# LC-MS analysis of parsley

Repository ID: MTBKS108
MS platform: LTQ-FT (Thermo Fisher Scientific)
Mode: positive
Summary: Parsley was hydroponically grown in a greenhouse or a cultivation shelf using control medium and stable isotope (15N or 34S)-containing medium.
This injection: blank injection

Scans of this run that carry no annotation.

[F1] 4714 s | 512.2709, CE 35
strong (>30%): 375.274 494.245
medium (5-30%): 296.130 310.737 324.329 327.266 345.099 376.133 420.699 421.746 424.163 425.230 449.159 467.025 476.945 484.503 495.429 496.304

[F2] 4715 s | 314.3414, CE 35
strong (>30%): 296.320
medium (5-30%): 297.064
weak (<5%): 158.110 272.973 279.172 283.083

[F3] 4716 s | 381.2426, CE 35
strong (>30%): 363.253
medium (5-30%): 321.283
weak (<5%): 197.040 223.245 247.080 252.851 263.311 265.162 267.240 283.186 304.225 307.372 323.063 335.330 337.395 340.165 345.342 364.291

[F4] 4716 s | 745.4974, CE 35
strong (>30%): 409.178 439.048 631.242 638.340 653.481 684.856 711.351 727.425
medium (5-30%): 341.227 523.924 599.312 600.341 652.508 657.529 671.313 701.263 705.433 709.187

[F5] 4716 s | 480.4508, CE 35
strong (>30%): 462.421
medium (5-30%): 221.178 252.859 254.949 284.805 325.367 334.404 339.362 350.343 390.991 392.135 393.210 409.417 424.827 438.989 444.488 448.030 463.378

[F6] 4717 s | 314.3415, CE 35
strong (>30%): 296.271
medium (5-30%): 297.209
weak (<5%): 158.027 272.946 279.186

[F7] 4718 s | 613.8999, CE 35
strong (>30%): 269.109 279.272 293.335 325.207 339.270 369.100 379.328 426.428 465.089 483.294 539.323 553.421 555.319 595.307 596.198
medium (5-30%): 335.167 552.617 554.044

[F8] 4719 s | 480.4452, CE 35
strong (>30%): 462.312 463.167
medium (5-30%): 177.013 178.973 196.146 249.302 262.971 267.284 292.165 307.216 351.006 363.816 392.172 393.265 403.445 413.123 420.200 422.406

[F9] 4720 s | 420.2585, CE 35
strong (>30%): 158.916 327.346 353.208 363.199 384.914 402.355 403.190
medium (5-30%): 136.888 165.059 173.117 205.260 250.931 264.957 269.248 304.859 319.737 371.020 376.105

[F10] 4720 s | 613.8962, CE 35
strong (>30%): 295.214 351.225 367.325 372.142 397.316 427.014 439.310 465.464 483.004 494.533 507.512 525.462 539.287 555.268 577.060 595.368 596.097 597.350

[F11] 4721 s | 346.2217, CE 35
strong (>30%): 327.068 328.222 329.117
medium (5-30%): 255.215 266.822 283.945 293.190 295.193 300.056 309.327 310.193 311.174 315.296
weak (<5%): 191.030 221.044 269.102 275.025 283.063

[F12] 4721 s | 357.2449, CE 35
strong (>30%): 339.233
medium (5-30%): 245.304 263.163 315.855
weak (<5%): 122.994 125.111 147.026 149.102 223.125 251.200 253.023 267.197 269.169 283.292 313.039 321.330 323.388 329.228
